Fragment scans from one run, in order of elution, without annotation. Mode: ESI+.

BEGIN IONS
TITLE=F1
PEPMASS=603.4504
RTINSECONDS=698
111.1043 35
115.1072 35
159.0083 46
161.1734 41
187.1970 41
195.1475 37
207.2643 38
227.0118 80
227.2596 44
236.2743 44
261.2017 44
275.2112 46
275.2744 37
297.2546 100
310.2667 37
329.3245 37
345.3307 39
363.0141 69
431.0040 39
437.3622 41
465.3277 43
531.5694 36
599.5900 39
600.5116 39
600.6075 52
601.4957 46
601.5616 91
601.6339 38
END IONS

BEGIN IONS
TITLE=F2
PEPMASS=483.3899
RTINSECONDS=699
113.1272 12
156.1329 9
199.0893 10
205.0825 62
206.1059 10
227.1472 12
243.0958 13
256.2592 10
263.2288 9
345.0192 9
357.1496 9
357.2737 17
358.2925 17
384.3379 13
387.3246 10
395.3523 9
404.6585 14
419.2567 10
439.2834 11
441.2932 29
441.3477 17
443.3095 10
480.3935 10
480.4459 10
481.1747 16
481.2644 100
481.3275 13
481.3622 12
END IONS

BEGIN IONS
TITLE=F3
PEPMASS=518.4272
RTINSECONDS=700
109.0993 65
122.0981 49
125.0583 57
201.0712 41
226.9464 100
235.1325 53
243.9468 58
266.1348 78
270.3137 79
271.3304 42
323.7855 44
329.2401 99
337.1461 41
377.2811 47
391.3301 56
418.2142 41
430.9225 52
438.2333 43
448.3565 42
449.7778 42
485.7959 45
508.3375 45
515.4076 91
515.8356 44
516.3647 44
516.3810 68
516.4398 49
516.5028 49
END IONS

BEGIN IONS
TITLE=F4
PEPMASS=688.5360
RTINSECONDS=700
223.1336 29
226.9505 18
235.1282 10
247.1716 8
249.1455 12
275.1614 33
289.1784 12
303.1550 100
304.1594 31
305.1680 16
331.2664 6
345.2378 12
346.2470 11
347.2546 9
360.2262 9
361.2355 17
599.4261 10
600.4368 13
641.5103 37
642.5060 18
643.5161 7
644.5298 7
685.4340 24
685.5016 11
685.5648 9
686.4406 21
686.5030 11
686.5872 9
END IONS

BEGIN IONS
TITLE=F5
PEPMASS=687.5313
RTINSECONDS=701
175.1015 7
203.0994 8
204.1189 7
223.1291 16
275.1596 47
276.1636 31
291.1557 6
303.1561 100
304.1582 16
305.1761 6
346.2439 18
347.2534 8
359.2126 11
360.2253 25
361.2332 34
362.2406 14
447.3170 7
532.3721 8
599.4234 12
600.4243 12
641.5088 38
642.5175 27
643.5237 10
683.4375 7
684.4476 18
685.4329 20
685.4791 11
685.4954 12
END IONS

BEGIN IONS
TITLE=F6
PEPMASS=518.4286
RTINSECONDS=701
139.0737 31
140.9530 29
158.1586 32
215.0612 27
222.0815 26
226.9524 49
233.1546 29
235.1266 24
237.0974 30
266.1321 24
270.3151 59
283.2536 29
329.2444 25
349.1603 26
361.6578 32
462.0282 35
475.2462 30
477.3677 62
478.3447 38
502.5314 29
502.6117 28
509.9648 31
515.3516 37
515.4022 100
515.5238 23
516.3513 41
516.3984 66
516.5120 54
END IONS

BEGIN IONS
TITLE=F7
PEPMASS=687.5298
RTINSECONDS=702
179.1093 11
189.0882 18
191.1059 12
226.9526 11
235.1324 11
261.1439 14
263.1611 10
275.1620 72
276.1643 38
303.1565 100
304.1555 22
305.1711 10
331.2255 10
332.2253 11
345.2345 14
347.2585 28
360.2267 14
361.2323 22
362.2403 21
599.4253 24
600.4305 27
641.5066 42
642.5182 15
643.5052 11
645.5363 9
684.4353 23
685.4344 52
685.5116 22
END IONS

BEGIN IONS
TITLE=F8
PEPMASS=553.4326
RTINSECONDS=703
111.0434 9
126.0620 10
134.1219 9
147.0068 11
181.1204 10
200.0932 10
226.9531 9
254.2902 9
277.1344 9
281.1612 10
315.0923 9
317.2085 10
352.8960 11
420.3131 13
425.2935 9
426.3243 9
464.5375 11
484.5117 12
525.3432 10
550.4034 12
550.5322 11
550.6196 15
550.6797 11
551.2425 9
551.3520 100
551.4655 15
551.6244 25
551.8177 12
END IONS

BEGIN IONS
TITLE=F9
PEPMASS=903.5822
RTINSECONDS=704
226.9495 26
361.2351 12
362.9268 15
494.2621 9
498.8999 10
503.2412 25
504.2448 10
520.2424 16
521.2532 14
537.2492 44
538.2563 76
539.2556 33
565.2447 73
566.2469 32
567.2481 14
580.2621 8
581.2709 17
582.2783 9
606.2476 10
607.2542 42
624.2611 13
625.2662 100
626.2656 35
627.2798 13
634.8795 7
770.8557 9
885.5501 25
886.5557 11
END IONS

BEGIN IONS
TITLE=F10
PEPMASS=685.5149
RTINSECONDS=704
153.0596 11
157.8262 9
223.1303 11
226.9538 13
247.1718 11
249.1470 14
275.1621 91
276.1680 30
291.1657 9
301.1782 9
303.1561 34
305.1691 11
333.1751 9
345.2439 10
346.2522 15
347.2527 20
348.2553 13
360.2140 11
361.2328 31
375.1960 9
378.2445 14
475.2993 10
599.4247 46
600.4297 14
641.5119 15
642.5119 15
682.4744 11
683.4352 100
END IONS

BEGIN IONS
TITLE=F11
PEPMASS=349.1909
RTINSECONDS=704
58.9272 43
107.8660 36
178.9893 31
219.2085 29
298.9132 37
346.2330 29
347.1345 28
347.1654 57
347.2509 100
347.3300 28
END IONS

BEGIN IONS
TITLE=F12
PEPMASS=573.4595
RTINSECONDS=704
135.1172 13
143.0855 14
200.9584 14
204.0995 13
226.9515 12
236.2070 12
251.0497 13
265.1764 20
298.1601 14
303.2645 13
336.9197 12
345.2391 100
346.2423 31
347.2484 27
348.3322 13
369.1533 15
391.2083 13
441.4470 12
508.3448 14
539.4501 12
548.3992 13
551.3020 13
569.8152 17
570.3159 15
570.3686 15
570.4500 16
571.4273 37
571.5078 12
END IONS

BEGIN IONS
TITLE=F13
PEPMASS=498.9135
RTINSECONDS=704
158.9613 31
175.0181 9
189.0671 7
226.9496 100
227.9530 8
233.1156 8
245.1016 9
257.2636 9
265.1018 7
284.2935 9
315.1665 10
316.1000 8
334.1090 8
362.9291 22
399.1924 8
412.3255 8
434.3628 9
455.3075 8
458.9329 9
460.3879 8
495.3264 10
495.5549 10
496.3268 9
496.5425 11
497.2400 12
497.2729 10
497.3091 11
497.3808 8
END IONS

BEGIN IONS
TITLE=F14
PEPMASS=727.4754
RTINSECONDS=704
189.1191 7
206.0889 7
216.9202 7
219.7982 7
226.1220 7
226.9531 9
254.2748 6
303.1570 7
317.2191 7
327.1896 6
346.2589 7
371.1732 13
375.2853 6
381.4562 7
388.8578 7
389.2681 8
390.4017 7
554.8311 7
591.4235 7
592.8002 9
660.9619 7
683.5214 7
685.4333 100
686.4355 29
688.4434 8
724.4944 8
725.4961 13
725.5769 9
END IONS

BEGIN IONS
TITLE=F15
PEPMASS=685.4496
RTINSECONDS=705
189.0916 10
223.1298 50
226.9503 19
261.1421 14
275.1620 90
276.1688 28
303.1563 30
303.2255 12
305.1689 22
333.2032 12
345.2391 10
346.2508 33
347.2562 34
360.2265 22
361.2330 29
362.2400 16
363.2481 11
375.2027 16
376.1994 19
485.3613 10
599.4258 53
600.4351 22
641.5102 21
642.5196 11
681.4608 10
682.4655 12
682.5490 13
683.4354 100
END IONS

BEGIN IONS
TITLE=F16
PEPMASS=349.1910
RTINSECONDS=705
189.1631 42
308.1260 45
347.1262 32
347.1883 31
347.2555 100
END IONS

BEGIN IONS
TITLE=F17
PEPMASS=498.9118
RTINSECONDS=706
90.9755 18
129.9848 10
158.9635 33
175.0204 10
184.8845 12
220.2088 12
226.9523 100
257.1011 9
282.3228 8
287.1129 9
291.8638 9
294.9411 18
355.3321 9
362.9273 22
363.9525 9
415.3017 11
430.9088 12
434.2720 8
435.2264 9
443.2600 8
455.3122 13
467.3195 11
479.0778 9
479.4177 9
485.3493 9
495.5689 33
497.3097 9
497.3633 11
END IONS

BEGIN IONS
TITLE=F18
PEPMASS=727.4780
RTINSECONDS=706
125.1008 3
145.1020 3
161.1365 3
183.1378 3
189.0947 3
191.1088 3
207.1018 3
226.9490 4
235.1193 3
252.8783 3
279.1694 3
301.1819 3
317.6805 3
331.2308 3
332.2857 3
416.1417 3
480.9965 3
497.2822 3
505.1867 3
529.4207 3
566.8930 3
685.4329 100
685.5230 7
686.4387 48
687.4394 14
723.5162 5
725.6199 4
725.6873 3
END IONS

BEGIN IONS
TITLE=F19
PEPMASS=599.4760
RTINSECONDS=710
119.0927 11
149.1280 16
158.9644 19
184.8920 10
226.9562 20
235.0913 10
282.3112 10
287.1963 10
293.2077 14
294.2058 12
294.9363 17
325.2585 10
327.2314 21
343.2271 16
345.2393 100
346.2438 32
352.2612 11
362.9317 14
369.2404 14
375.2035 11
423.9556 11
494.5725 11
596.3821 31
596.4651 14
596.6182 18
596.8992 12
597.4001 19
597.4462 76
END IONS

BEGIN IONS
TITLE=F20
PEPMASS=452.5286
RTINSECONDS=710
149.0231 50
173.1266 57
174.0260 60
198.1241 50
213.2409 53
221.9777 59
226.9453 100
229.0308 53
261.0211 50
262.2283 60
281.1406 89
296.0805 54
342.1853 57
349.1804 51
363.4123 61
381.2027 60
382.3732 66
388.8569 57
410.4314 61
413.2614 91
445.6669 54
449.2665 47
449.3635 67
450.2710 59
450.3682 53
450.5076 60
END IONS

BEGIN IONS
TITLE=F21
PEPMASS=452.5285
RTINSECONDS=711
175.0223 54
189.0857 66
205.0239 52
214.2445 52
242.0971 75
242.2798 58
259.0791 52
277.1302 73
300.8906 52
315.1584 67
323.2477 100
353.0720 88
365.1252 67
381.2101 60
413.2564 97
450.1866 46
450.2556 43
450.3889 67
END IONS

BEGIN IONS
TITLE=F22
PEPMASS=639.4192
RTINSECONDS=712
111.1185 48
135.0381 54
159.1160 49
226.9526 64
235.1380 51
236.1390 46
252.8447 54
260.0314 45
275.1195 47
278.2944 54
302.1831 57
309.2086 45
313.2182 53
325.3372 47
329.2402 57
346.2303 47
362.9265 49
365.0833 47
383.2257 92
514.3604 46
557.5987 50
571.4441 53
573.4572 82
636.3729 70
636.4457 100
636.6992 69
637.3747 76
637.5170 100
END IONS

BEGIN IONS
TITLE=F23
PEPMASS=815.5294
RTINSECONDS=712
112.0162 57
151.1446 59
167.0632 57
197.1530 66
207.1439 57
226.9484 67
264.1427 57
267.1139 71
286.2625 67
305.1762 56
307.1577 58
332.0892 62
334.0934 65
335.0873 67
361.2337 57
367.0482 90
375.2803 62
441.3411 56
472.9014 62
474.9490 56
538.1357 58
540.1285 56
542.1421 90
543.3442 56
559.4801 59
582.1700 100
811.4581 57
812.6980 57
END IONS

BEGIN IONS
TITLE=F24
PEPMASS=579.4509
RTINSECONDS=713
147.1178 44
157.0819 36
179.1091 44
254.2843 62
265.9644 57
282.2749 33
282.3125 53
295.2324 40
299.1999 53
299.3227 42
324.3338 35
331.1760 32
411.3399 34
429.2221 33
441.3009 32
443.3348 37
453.2245 32
457.4204 34
492.5561 59
497.1617 33
500.3108 32
501.3173 50
510.4199 34
536.2989 72
575.4252 41
576.3808 100
577.3850 42
577.4226 73
END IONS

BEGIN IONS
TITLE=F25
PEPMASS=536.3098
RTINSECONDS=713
166.1286 3
226.9534 7
235.1437 3
265.9637 4
268.2967 6
292.9661 3
304.7948 4
333.1238 3
370.9603 3
457.2757 3
467.3619 3
492.5503 4
495.4193 3
495.8446 3
498.3248 100
499.3245 29
500.3197 53
500.3976 4
501.3242 19
502.3137 15
503.3242 6
520.5800 3
532.5477 3
533.3204 3
533.3795 5
534.2917 5
534.4393 4
534.5720 4
END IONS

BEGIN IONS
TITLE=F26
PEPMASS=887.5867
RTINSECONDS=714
158.9647 5
226.9500 13
279.9843 4
303.1552 8
360.2273 4
430.9203 4
503.2397 5
531.2347 11
532.2448 9
535.2267 6
536.2370 6
547.3434 4
548.2396 9
549.2475 31
550.2544 19
559.2314 12
563.2580 5
563.2916 5
577.2398 5
591.2577 35
592.2634 16
593.2646 4
608.2596 23
609.2666 100
610.2705 38
611.2733 7
612.2690 4
697.4703 4
END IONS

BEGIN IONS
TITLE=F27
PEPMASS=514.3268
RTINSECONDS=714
45.9194 3
102.0905 6
115.0340 3
143.0854 4
144.1423 3
203.1050 22
205.1328 3
226.9539 9
242.9252 5
256.2633 100
257.2643 18
258.2723 3
265.2702 4
303.2641 6
327.2038 3
462.2256 4
476.2323 4
476.3430 38
477.0752 4
477.3515 6
478.3367 37
479.3399 11
480.3418 10
489.1706 3
511.5594 7
512.3187 37
512.3726 6
512.4099 7
END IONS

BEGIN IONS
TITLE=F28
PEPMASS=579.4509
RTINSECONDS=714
109.1035 40
149.1014 35
158.9613 35
177.1302 57
237.1438 35
245.0453 34
254.2785 39
255.1767 41
255.2880 41
275.1899 69
282.2433 38
282.3162 63
299.1978 70
300.1999 39
307.1763 37
319.2960 38
324.3659 37
327.2216 66
346.2513 38
372.9792 42
375.9408 38
536.2884 48
537.5285 96
538.3409 36
576.3668 100
576.5961 37
577.3606 71
577.4261 100
END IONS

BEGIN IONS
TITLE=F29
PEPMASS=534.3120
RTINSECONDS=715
131.0852 10
158.9673 10
161.8646 8
165.1261 13
168.0813 8
196.1989 9
218.1429 11
226.9511 13
227.9602 8
235.1313 10
249.1480 8
265.9628 10
270.1024 8
284.3303 8
303.2281 8
318.2086 8
320.2320 8
363.9307 8
378.9025 8
467.3875 8
498.3216 100
499.3278 20
500.0234 8
500.3210 65
501.3160 28
502.3453 14
532.3472 14
532.5386 13
END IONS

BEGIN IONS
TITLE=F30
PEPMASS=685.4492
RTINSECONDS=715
121.0645 10
143.1092 9
177.8222 9
189.0853 13
189.1135 12
195.0976 9
222.0225 11
223.1267 21
239.1432 10
250.1573 9
273.1299 9
275.1642 62
277.1707 9
298.2379 10
303.1581 38
347.2572 11
360.2278 15
361.2351 14
362.2339 18
377.2114 10
387.2109 9
597.4038 21
598.4073 17
612.4530 9
682.4529 10
683.4294 100
683.5285 13
683.5638 15
END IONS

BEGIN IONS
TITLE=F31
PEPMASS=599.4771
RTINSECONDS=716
106.9604 17
122.0959 17
158.9645 32
177.1727 23
219.1006 17
226.9530 59
258.1613 22
293.2081 26
312.3216 19
327.8883 22
329.2493 26
341.2087 21
343.2232 42
345.2397 100
346.2457 43
398.3816 20
398.4094 18
466.9833 19
486.3972 21
520.3281 18
563.4147 21
595.3749 23
596.3026 22
596.3859 73
596.6348 25
597.3154 31
597.3797 18
597.4451 51
END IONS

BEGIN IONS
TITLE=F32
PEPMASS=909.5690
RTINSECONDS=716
190.1606 11
226.9517 56
292.9661 11
294.9389 11
362.9277 21
521.2534 12
522.5837 11
537.2125 22
538.2448 22
539.2618 19
555.2287 17
556.2358 17
558.2189 12
567.2540 14
572.2301 17
581.2197 30
582.2252 33
588.2590 14
608.2616 12
609.2521 12
627.2699 13
628.2875 12
631.2530 100
632.2532 20
638.9165 12
773.8757 13
905.5723 27
906.5685 27
END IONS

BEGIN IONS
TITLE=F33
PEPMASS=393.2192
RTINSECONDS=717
158.9609 95
176.1147 47
226.9525 100
262.1194 28
322.1120 33
347.1818 41
349.2765 35
358.1474 28
381.8218 28
391.1219 30
391.1888 46
391.2518 28
END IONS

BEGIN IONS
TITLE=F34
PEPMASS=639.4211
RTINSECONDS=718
146.1034 19
166.1390 23
187.1510 19
189.0453 17
207.0958 18
214.1521 19
225.1236 17
226.9524 36
235.1255 26
247.1326 66
277.2174 30
287.1664 55
316.2134 18
340.3589 17
493.3795 19
503.4062 31
504.4148 17
505.4087 18
527.4373 18
569.3160 25
595.4659 25
597.4837 100
598.3361 17
608.2792 19
636.5547 23
637.3874 28
637.4296 24
637.5315 32
END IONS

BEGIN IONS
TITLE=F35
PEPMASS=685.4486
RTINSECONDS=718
108.0853 14
158.9710 14
175.1098 12
189.0918 16
211.1367 12
223.1315 26
226.9521 22
249.1565 14
275.1620 39
289.1871 15
303.1613 20
304.1642 13
346.2524 25
359.2161 20
360.2252 28
361.2370 19
364.2409 12
393.2502 12
483.3496 21
560.3958 17
597.4180 16
598.4131 20
641.5457 12
682.5182 22
682.6166 20
683.3705 20
683.4339 100
683.5790 13
END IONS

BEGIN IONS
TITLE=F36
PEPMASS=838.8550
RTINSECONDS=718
90.9793 12
137.1281 13
151.0766 10
226.9511 100
234.1561 10
235.1316 11
263.1224 10
273.2091 10
301.1783 10
347.1633 12
349.1612 11
362.9321 31
371.1867 13
430.9113 21
438.5125 10
503.4031 15
518.2966 12
533.4027 10
566.8852 25
600.4606 10
634.8731 18
702.8574 40
771.4906 17
772.4749 15
772.7250 12
793.2689 10
835.5660 12
835.6830 10
END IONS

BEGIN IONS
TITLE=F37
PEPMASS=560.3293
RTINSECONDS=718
136.0465 7
163.1460 7
187.1156 7
194.1167 7
196.1072 7
215.1581 7
235.1306 11
242.0515 9
249.7443 8
284.8208 7
290.9938 7
299.1646 7
305.2225 8
352.9012 9
363.9523 8
423.9485 7
441.2967 9
455.2992 7
463.3479 8
520.3058 7
524.3395 100
525.3442 28
526.3386 82
527.3333 11
557.4493 14
558.3453 7
558.4316 7
560.3254 24
END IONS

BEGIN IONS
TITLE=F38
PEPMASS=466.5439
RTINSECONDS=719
114.1146 34
130.0148 28
165.0937 30
188.1131 27
219.8107 26
227.0098 61
249.1826 32
261.1914 23
262.1412 34
266.0145 37
305.8462 32
308.9067 25
326.7578 29
340.2612 26
352.8780 23
356.1573 31
365.2336 26
373.3079 33
388.2336 23
412.1178 31
429.1812 31
431.2331 26
449.4600 24
463.3967 50
463.8822 100
464.3209 24
464.4037 23
464.9001 38
END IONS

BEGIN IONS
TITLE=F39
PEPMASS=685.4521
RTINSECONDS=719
107.1170 10
170.1290 9
184.1510 9
185.1735 8
215.1581 9
227.0060 16
235.1834 27
239.2263 9
275.2285 11
276.2284 12
289.2064 8
291.2193 12
303.2249 22
331.2998 11
333.2712 12
345.3173 11
347.3336 17
360.3104 14
363.0072 12
420.3328 11
531.4995 22
596.3482 9
598.5514 15
599.5617 13
601.5703 9
651.6042 10
671.6068 9
683.5942 100
END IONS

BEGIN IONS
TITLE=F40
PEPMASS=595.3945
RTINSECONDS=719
95.0683 32
158.9998 52
184.9379 35
185.9312 38
227.0048 100
238.9647 37
249.2046 40
253.9338 33
294.2789 35
313.2599 39
323.3056 33
343.3044 35
345.3166 71
363.0046 39
392.9858 34
456.9432 34
461.1438 39
493.6570 40
505.1061 42
509.4053 38
511.3344 38
525.4147 51
535.3756 47
563.4790 40
567.5768 63
593.3093 35
593.4717 43
595.3959 51
END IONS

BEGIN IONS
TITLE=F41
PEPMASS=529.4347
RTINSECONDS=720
53.0706 11
95.1071 13
145.1018 17
159.0002 12
161.1735 15
227.0047 61
228.0108 12
251.2416 13
253.1540 12
277.1652 13
301.2846 12
310.3741 14
329.3176 84
330.3279 16
397.2825 14
459.0857 12
461.0709 12
461.4837 11
465.2690 12
480.3083 16
508.6730 12
526.4134 16
526.6032 15
526.6785 100
527.3002 14
527.5258 27
527.6805 41
529.4346 26
END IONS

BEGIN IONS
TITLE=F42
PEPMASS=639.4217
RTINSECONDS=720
119.1161 21
169.0583 18
207.1508 24
208.1561 17
223.1847 18
227.1421 21
229.0053 29
229.0269 18
232.1957 33
247.1883 100
278.2129 18
312.3761 32
317.2852 30
339.2631 18
356.2735 21
412.8331 18
471.0659 18
501.4977 17
513.5405 20
524.6890 19
527.5641 25
553.5954 20
569.4453 30
570.4520 18
572.9919 19
597.6188 42
636.6582 21
637.5460 23
END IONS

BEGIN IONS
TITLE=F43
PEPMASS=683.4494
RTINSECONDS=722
173.1174 74
177.1758 44
193.1690 50
205.1852 44
227.0048 72
230.1632 49
235.1941 45
264.2035 44
275.2231 69
275.2588 52
286.2644 45
296.2683 48
303.2274 100
345.0053 50
359.2981 62
361.3172 71
365.3005 53
477.3666 51
592.9675 47
597.5457 49
598.5490 47
599.5673 67
615.4878 58
664.6531 61
679.6284 57
679.6647 48
681.5576 47
681.6481 70
END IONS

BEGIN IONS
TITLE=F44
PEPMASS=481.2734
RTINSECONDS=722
133.0917 49
159.0070 42
207.1544 40
209.0898 39
217.1677 48
226.9973 39
237.2591 39
243.1760 37
287.2588 42
317.2345 38
342.0870 50
344.3734 36
380.2376 37
383.3295 44
404.4824 61
413.3629 33
419.3889 54
425.2177 47
427.4006 32
441.4017 100
442.3976 67
479.4553 53
479.5127 51
END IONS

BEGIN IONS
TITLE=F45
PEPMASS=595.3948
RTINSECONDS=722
130.1073 16
199.1823 16
215.1601 15
227.0047 37
243.1760 15
252.9410 15
280.2246 16
293.3156 17
295.0089 16
311.1028 15
318.2527 19
343.2957 15
345.3205 26
346.3487 20
363.0088 45
368.3083 18
380.4627 16
389.1228 16
488.3095 17
510.4010 15
512.3094 15
525.4078 53
526.4022 18
529.5415 100
530.5485 24
550.7189 23
569.5740 16
592.7217 23
END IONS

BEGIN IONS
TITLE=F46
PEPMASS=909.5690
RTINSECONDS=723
227.0544 14
266.0855 5
363.0914 6
511.4750 6
533.4977 4
534.5057 4
537.4618 15
538.4678 5
555.4821 15
556.4885 7
569.5114 6
570.5056 4
571.4824 5
572.4988 9
581.4752 26
582.4839 19
583.4828 5
587.5242 19
588.5308 5
599.4935 6
600.4897 5
613.5135 9
614.5124 5
623.5232 4
631.5352 100
632.5412 67
633.5419 16
905.9912 4
END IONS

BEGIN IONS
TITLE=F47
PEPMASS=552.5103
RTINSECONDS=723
95.1260 10
123.1584 10
124.1679 9
147.1864 11
159.0324 12
175.2281 10
184.9729 11
198.0735 14
210.1336 10
221.2216 10
227.0519 16
253.2950 11
287.3599 11
289.2696 11
297.3323 9
316.0935 11
321.2890 11
329.3243 12
378.7284 9
390.0032 11
402.1017 11
507.6678 20
508.7744 100
509.7786 17
510.7755 14
549.8560 15
550.7919 14
550.8685 23
END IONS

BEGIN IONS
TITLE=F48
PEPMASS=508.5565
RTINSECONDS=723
172.1977 33
227.0489 51
229.2127 32
231.2062 33
232.2061 33
243.1557 31
252.1968 33
275.8158 35
301.2998 29
305.0258 34
337.2833 31
347.3749 33
352.7831 37
373.3279 33
395.4630 31
416.6859 33
423.3195 29
427.4704 34
439.3565 32
439.4520 34
441.3445 38
441.5084 30
452.5303 31
479.9511 36
492.7584 45
506.6961 31
508.5604 100
END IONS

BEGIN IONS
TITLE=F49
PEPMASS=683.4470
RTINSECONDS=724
108.1359 22
164.0877 25
173.1572 44
225.0874 28
227.0502 44
236.2561 27
238.0116 29
249.2674 26
263.2375 25
275.2886 25
276.2953 24
293.0877 22
293.3468 31
303.2922 100
340.1740 24
401.4154 25
431.1085 25
496.5423 23
538.4680 23
597.5924 24
597.6787 27
642.8531 27
664.8525 27
675.2820 24
679.7521 32
680.7567 23
680.9404 24
681.6295 23
END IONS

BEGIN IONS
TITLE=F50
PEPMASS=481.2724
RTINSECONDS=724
184.9675 57
209.1363 54
251.3061 49
299.2370 49
344.1693 56
359.2925 51
379.4609 63
411.9134 46
426.5079 53
441.4902 38
477.7034 47
478.4738 54
479.4579 43
479.4900 100
END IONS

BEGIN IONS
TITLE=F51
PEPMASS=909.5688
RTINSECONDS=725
227.0525 12
363.0916 3
469.4420 3
511.4860 3
533.4945 7
535.4922 4
537.4634 10
538.4789 3
555.4872 20
556.4779 3
557.4694 4
571.4924 8
572.4955 8
573.4948 5
581.4748 36
582.4802 17
583.4807 4
587.5235 20
588.5207 6
589.5345 3
599.4977 7
600.4948 7
601.4979 3
613.5167 19
614.5269 7
631.5347 100
632.5376 58
633.5432 14
END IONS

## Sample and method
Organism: Cyanobacteria
Instrument: maXis
Preparation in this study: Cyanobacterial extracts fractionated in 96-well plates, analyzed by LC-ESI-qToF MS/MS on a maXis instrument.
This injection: method: LC-ESI-qToF MS/MS, maXis
Data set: Cyanobacteria
Accession: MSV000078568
